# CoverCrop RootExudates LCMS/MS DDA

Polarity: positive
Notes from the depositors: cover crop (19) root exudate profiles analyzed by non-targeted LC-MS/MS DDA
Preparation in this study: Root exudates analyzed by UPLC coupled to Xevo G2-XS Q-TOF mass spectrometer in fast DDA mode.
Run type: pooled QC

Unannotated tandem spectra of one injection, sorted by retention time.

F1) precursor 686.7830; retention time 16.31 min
(158.972 999)
(260.009 657)
(307.141 552)
(366.020 473)
(393.092 552)
(413.394 473)
(432.392 552)
(571.250 473)
(578.907 473)
(629.159 762)
(660.408 947)
(684.386 684)

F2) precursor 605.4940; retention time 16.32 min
(100.104 740)
(197.107 888)
(249.881 740)
(263.105 999)
(266.933 703)
(357.027 703)
(496.143 666)

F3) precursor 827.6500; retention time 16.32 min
(186.128 156)
(211.096 191)
(409.364 191)
(530.415 999)
(533.369 156)
(607.089 209)
(658.904 191)
(713.585 209)
(722.740 252)
(760.507 156)
(761.610 235)
(764.001 287)
(768.661 174)

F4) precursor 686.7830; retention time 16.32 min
(176.076 553)
(213.119 375)
(239.874 588)
(264.989 375)
(352.069 481)
(413.868 321)
(454.661 375)
(518.253 357)
(534.898 999)
(587.722 357)
(591.409 446)
(647.533 357)
(660.391 375)

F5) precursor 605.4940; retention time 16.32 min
(106.963 310)
(107.958 310)
(252.270 999)
(310.363 310)
(313.270 345)
(466.474 345)
(559.327 431)
(565.330 844)

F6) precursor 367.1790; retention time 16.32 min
(149.056 351)
(165.078 333)
(213.982 389)
(225.113 859)
(225.119 449)
(249.113 943)
(267.083 370)
(279.155 999)
(309.171 370)
(309.285 462)
(325.995 592)
(326.954 389)
(326.966 759)
(327.001 444)

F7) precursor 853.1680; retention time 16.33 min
(302.136 17)
(319.181 18)
(367.077 23)
(467.980 16)
(525.046 17)
(546.064 41)
(666.229 17)
(671.935 18)
(684.489 26)
(725.666 16)
(751.586 19)
(853.169 999)

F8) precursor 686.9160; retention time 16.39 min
(243.935 373)
(314.995 373)
(333.186 596)
(415.255 373)
(422.128 388)
(433.071 298)
(503.087 283)
(503.313 402)
(557.034 358)
(575.829 343)
(598.586 298)
(605.972 298)
(647.479 999)
(670.951 388)

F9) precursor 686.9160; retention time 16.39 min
(191.068 500)
(253.229 657)
(260.171 579)
(273.146 999)
(281.115 710)
(299.094 657)
(308.871 657)
(385.940 579)
(459.404 500)
(490.356 500)
(517.219 579)
(604.978 684)
(647.086 526)
(675.687 526)

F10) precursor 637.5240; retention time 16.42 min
(239.035 749)
(263.092 749)
(290.275 856)
(365.920 642)
(370.969 999)
(400.167 820)
(554.157 642)

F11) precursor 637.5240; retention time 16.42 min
(115.078 44)
(187.147 84)
(234.992 38)
(439.996 42)
(556.930 44)
(575.341 50)
(593.390 42)
(609.368 59)
(609.392 84)
(637.532 999)

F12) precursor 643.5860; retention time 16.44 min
(264.084 284)
(347.186 445)
(372.197 378)
(409.784 284)
(415.257 999)
(415.394 419)
(459.262 392)
(505.886 310)
(575.296 243)
(585.548 324)
(585.573 284)
(593.917 284)
(608.048 284)
